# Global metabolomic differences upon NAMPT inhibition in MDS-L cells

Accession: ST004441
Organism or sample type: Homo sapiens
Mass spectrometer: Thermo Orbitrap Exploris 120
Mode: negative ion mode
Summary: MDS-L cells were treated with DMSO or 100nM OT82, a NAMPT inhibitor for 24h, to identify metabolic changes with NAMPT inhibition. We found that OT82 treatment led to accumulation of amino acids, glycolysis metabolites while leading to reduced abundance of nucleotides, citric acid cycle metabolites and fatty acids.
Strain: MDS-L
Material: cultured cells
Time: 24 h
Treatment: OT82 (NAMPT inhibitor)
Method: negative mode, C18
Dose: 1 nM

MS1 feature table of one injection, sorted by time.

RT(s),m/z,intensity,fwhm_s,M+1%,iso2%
54,354.961,1.2e5,4,-,-
54,248.939,1.1e5,5,-,-
54,434.949,1.0e5,3,-,-
54,71.014,7.0e4,1,-,-
54,100.934,6.2e4,2,-,-
54,156.965,5.5e4,5,-,-
54,122.025,5.4e4,1,-,-
54,244.963,4.1e4,4,-,-
54,172.958,4.0e4,2,-,-
54,340.916,3.9e4,5,-,-
54,410.904,3.8e4,3,-,-
54,306.937,2.9e4,4,-,-
54,422.919,2.7e4,2,-,-
54,84.991,3.8e5,6,-,-
54,102.957,2.9e5,3,-,-
54,180.067,1.8e5,2,-,-
54,272.958,1.3e5,5,-,-
54,94.981,1.1e5,35,-,-
54,100.986,1.1e5,8,-,-
54,270.942,1.1e5,5,-,-
54,182.989,1.0e5,5,-,-
54,302.948,9.8e4,4,-,-
54,262.929,8.5e4,5,-,-
54,372.927,7.9e4,4,-,-
54,258.913,6.8e4,7,-,-
54,76.959,5.5e4,6,-,-
54,286.916,5.0e4,5,-,-
54,320.914,4.8e4,4,-,-
54,208.921,4.2e4,5,-,-
54,162.893,3.9e4,44,-,-
54,215.033,3.8e4,3,-,-
54,470.904,3.2e4,2,-,-
54,358.912,3.1e4,2,-,-
54,262.070,2.9e4,2,-,-
54,478.892,2.8e4,3,-,-
54,228.064,2.7e4,2,-,-
54,115.040,1.0e5,34,-,-
54,252.083,7.7e4,2,-,-
54,224.934,6.2e4,4,-,-
54,412.920,5.9e4,3,-,-
54,338.930,4.5e4,5,-,-
54,288.932,4.4e4,3,-,-
54,256.927,4.2e4,3,-,-
54,180.952,3.0e4,5,-,-
54,236.931,2.8e4,6,-,-
54,170.080,8.0e4,3,-,-
54,300.953,6.4e4,5,-,-
54,228.932,5.5e4,5,-,-
54,238.910,4.8e4,6,-,-
54,334.086,3.4e4,2,-,-
54,158.939,2.6e4,3,-,-
55,102.957,2.1e5,1,-,-
55,190.955,9.3e4,6,-,-
55,188.046,6.7e4,3,-,-
55,290.924,6.1e4,5,-,-
55,164.978,5.7e4,5,-,-
55,420.933,5.6e4,4,-,-
55,71.014,5.5e4,2,-,-
55,328.901,3.6e4,4,-,-
55,160.936,3.5e4,1,-,-
55,260.910,3.3e4,4,-,-
55,264.926,2.8e4,3,-,-
55,182.923,2.6e4,4,-,-
55,190.043,2.6e4,2,-,-
55,220.945,1.0e5,5,-,-
55,240.947,5.3e4,5,-,-
55,178.934,3.3e4,4,-,-
55,118.016,3.2e4,21,-,-
55,286.890,2.8e4,3,-,-
55,162.960,9.5e4,5,-,-
55,310.935,5.1e4,4,-,-
55,84.009,3.9e4,11,-,-
55,204.913,3.2e4,5,-,-
55,206.929,2.7e4,4,-,-
56,74.962,1.3e5,8,-,-
56,180.926,6.6e4,6,-,-
56,98.967,3.1e4,18,-,-
56,102.957,1.5e5,3,-,-
56,176.984,6.1e4,7,-,-
56,188.939,3.2e4,4,-,-
56,426.022,3.1e4,13,-,-
56,220.914,2.7e4,4,-,-
56,216.928,5.5e4,13,-,-
56,156.925,3.5e4,10,-,-
57,109.041,6.2e4,5,-,-
57,127.040,3.4e4,13,-,-
57,92.928,2.2e5,15,-,-
57,136.962,5.7e4,10,-,-
58,154.928,8.6e4,13,-,-
58,118.952,6.5e4,9,-,-
58,94.925,1.3e5,6,-,-
58,194.906,2.9e5,14,-,-
58,121.030,1.0e5,1,-,-
59,118.970,1.2e5,8,-,-
59,115.051,1.0e5,3,-,-
60,93.021,1.2e5,3,-,-
60,195.906,4.9e4,14,-,-
60,209.046,3.9e4,2,-,-
61,129.056,1.9e5,5,-,-
61,94.925,1.3e5,2,-,-
